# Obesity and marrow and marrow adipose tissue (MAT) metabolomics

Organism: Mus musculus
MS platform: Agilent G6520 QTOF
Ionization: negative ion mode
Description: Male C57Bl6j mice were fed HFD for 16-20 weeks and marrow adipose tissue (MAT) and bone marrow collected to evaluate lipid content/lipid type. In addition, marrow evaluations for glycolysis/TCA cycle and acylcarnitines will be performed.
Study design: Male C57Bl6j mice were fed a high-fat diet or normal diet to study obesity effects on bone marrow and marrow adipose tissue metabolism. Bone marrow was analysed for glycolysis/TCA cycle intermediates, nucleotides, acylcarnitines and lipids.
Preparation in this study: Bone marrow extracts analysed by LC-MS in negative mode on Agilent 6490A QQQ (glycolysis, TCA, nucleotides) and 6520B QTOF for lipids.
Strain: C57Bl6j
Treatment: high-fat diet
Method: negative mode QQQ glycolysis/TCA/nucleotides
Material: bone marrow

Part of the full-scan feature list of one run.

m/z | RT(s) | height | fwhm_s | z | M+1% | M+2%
1002.602 | 491 | 2.0e3 | 24 | - | - | -
999.612 | 491 | 1.9e3 | 93 | - | - | -
1088.589 | 491 | 1.8e3 | 38 | - | - | -
484.975 | 491 | 1.7e3 | 86 | - | - | -
1100.578 | 491 | 1.6e3 | 13 | - | - | -
859.678 | 491 | 1.4e3 | 11 | - | - | -
862.667 | 491 | 1.3e3 | 8 | - | - | -
574.908 | 492 | 4.1e3 | 24 | - | - | -
874.678 | 492 | 3.0e3 | 6 | - | - | -
1164.538 | 492 | 2.3e3 | 39 | - | - | -
404.888 | 492 | 1.9e3 | 80 | - | - | -
614.900 | 492 | 1.8e3 | 19 | - | - | -
992.617 | 492 | 1.6e3 | 10 | - | - | -
1070.624 | 492 | 1.5e3 | 13 | - | - | -
782.704 | 492 | 1.5e3 | 21 | - | - | -
817.690 | 492 | 1.4e3 | 7 | - | - | -
596.792 | 492 | 1.4e3 | 5 | - | - | -
872.669 | 492 | 1.4e3 | 10 | - | - | -
1125.576 | 492 | 1.3e3 | 22 | - | - | -
878.676 | 492 | 1.3e3 | 15 | - | - | -
720.734 | 493 | 2.3e3 | 18 | - | - | -
1155.560 | 493 | 1.6e3 | 19 | - | - | -
1001.608 | 493 | 1.6e3 | 18 | - | - | -
640.800 | 493 | 1.5e3 | 15 | - | - | -
790.682 | 493 | 1.5e3 | 28 | - | - | -
1166.535 | 493 | 1.5e3 | 26 | - | - | -
1111.557 | 493 | 1.4e3 | 61 | - | - | -
807.681 | 493 | 1.4e3 | 15 | - | - | -
754.758 | 493 | 1.4e3 | 13 | - | - | -
364.978 | 493 | 1.4e3 | 21 | - | - | -
928.629 | 493 | 1.4e3 | 27 | - | - | -
852.697 | 493 | 1.2e3 | 17 | - | - | -
844.648 | 494 | 2.0e3 | 7 | - | - | -
550.864 | 494 | 2.0e3 | 33 | - | - | -
1040.599 | 494 | 1.8e3 | 35 | - | - | -
1162.552 | 494 | 1.8e3 | 18 | - | - | -
972.613 | 494 | 1.6e3 | 22 | - | - | -
913.652 | 494 | 1.6e3 | 34 | - | - | -
1105.578 | 494 | 1.6e3 | 66 | - | - | -
238.966 | 494 | 1.5e3 | 20 | - | - | -
1006.605 | 494 | 1.5e3 | 12 | - | - | -
931.665 | 494 | 1.5e3 | 7 | - | - | -
908.687 | 494 | 1.4e3 | 11 | - | - | -
493.995 | 494 | 1.4e3 | 23 | - | - | -
968.642 | 494 | 1.2e3 | 9 | - | - | -
320.973 | 495 | 5.6e3 | 115 | - | - | -
1110.574 | 495 | 1.7e3 | 16 | - | - | -
1124.575 | 495 | 1.6e3 | 18 | - | - | -
944.629 | 495 | 1.5e3 | 9 | - | - | -
764.721 | 495 | 1.5e3 | 7 | - | - | -
806.699 | 495 | 1.4e3 | 16 | - | - | -
1034.594 | 495 | 1.4e3 | 34 | - | - | -
962.636 | 495 | 1.3e3 | 27 | - | - | -
1008.605 | 495 | 1.3e3 | 27 | - | - | -
585.350 | 495 | 1.2e3 | 11 | - | - | -
1064.591 | 495 | 1.2e3 | 20 | - | - | -
728.727 | 496 | 4.2e3 | 25 | - | - | -
786.698 | 496 | 2.7e3 | 13 | - | - | -
670.835 | 496 | 2.3e3 | 21 | - | - | -
1024.620 | 496 | 1.9e3 | 15 | - | - | -
704.917 | 496 | 1.8e3 | 31 | - | - | -
948.615 | 496 | 1.8e3 | 15 | - | - | -
616.742 | 496 | 1.7e3 | 8 | - | - | -
888.663 | 496 | 1.6e3 | 6 | - | - | -
822.694 | 496 | 1.5e3 | 13 | - | - | -
1080.594 | 496 | 1.5e3 | 33 | - | - | -
768.865 | 496 | 1.4e3 | 37 | - | - | -
800.759 | 496 | 1.4e3 | 8 | - | - | -
656.993 | 496 | 1.3e3 | 30 | - | - | -
777.719 | 496 | 1.3e3 | 8 | - | - | -
509.020 | 497 | 3.1e3 | 85 | - | - | -
828.674 | 497 | 2.2e3 | 30 | - | - | -
890.647 | 497 | 1.9e3 | 28 | - | - | -
614.743 | 497 | 1.8e3 | 18 | - | - | -
728.874 | 497 | 1.7e3 | 37 | - | - | -
808.688 | 497 | 1.4e3 | 16 | - | - | -
967.631 | 497 | 1.3e3 | 22 | - | - | -
1074.588 | 497 | 1.3e3 | 14 | - | - | -
1148.559 | 497 | 1.3e3 | 21 | - | - | -
346.931 | 498 | 2.9e3 | 114 | - | - | -
670.792 | 498 | 2.7e3 | 8 | - | - | -
664.756 | 498 | 2.3e3 | 4 | - | - | -
680.868 | 498 | 2.3e3 | 65 | - | - | -
870.649 | 498 | 2.1e3 | 12 | - | - | -
1056.581 | 498 | 2.1e3 | 96 | - | - | -
590.946 | 498 | 2.0e3 | 14 | - | - | -
860.702 | 498 | 1.9e3 | 11 | - | - | -
662.905 | 498 | 1.9e3 | 41 | - | - | -
995.613 | 498 | 1.8e3 | 26 | - | - | -
508.939 | 499 | 4.9e3 | 94 | - | - | -
622.912 | 499 | 3.3e3 | 80 | - | - | -
556.856 | 499 | 2.4e3 | 43 | - | - | -
950.610 | 499 | 2.2e3 | 22 | 1 | 63 | -
865.659 | 499 | 2.2e3 | 79 | - | - | -
1130.572 | 499 | 1.8e3 | 74 | 1 | 73 | -
1018.616 | 499 | 1.7e3 | 70 | - | - | -
835.680 | 499 | 1.7e3 | 16 | - | - | -
1054.586 | 499 | 1.6e3 | 84 | - | - | -
898.674 | 499 | 1.5e3 | 11 | - | - | -
1025.603 | 499 | 1.4e3 | 36 | - | - | -
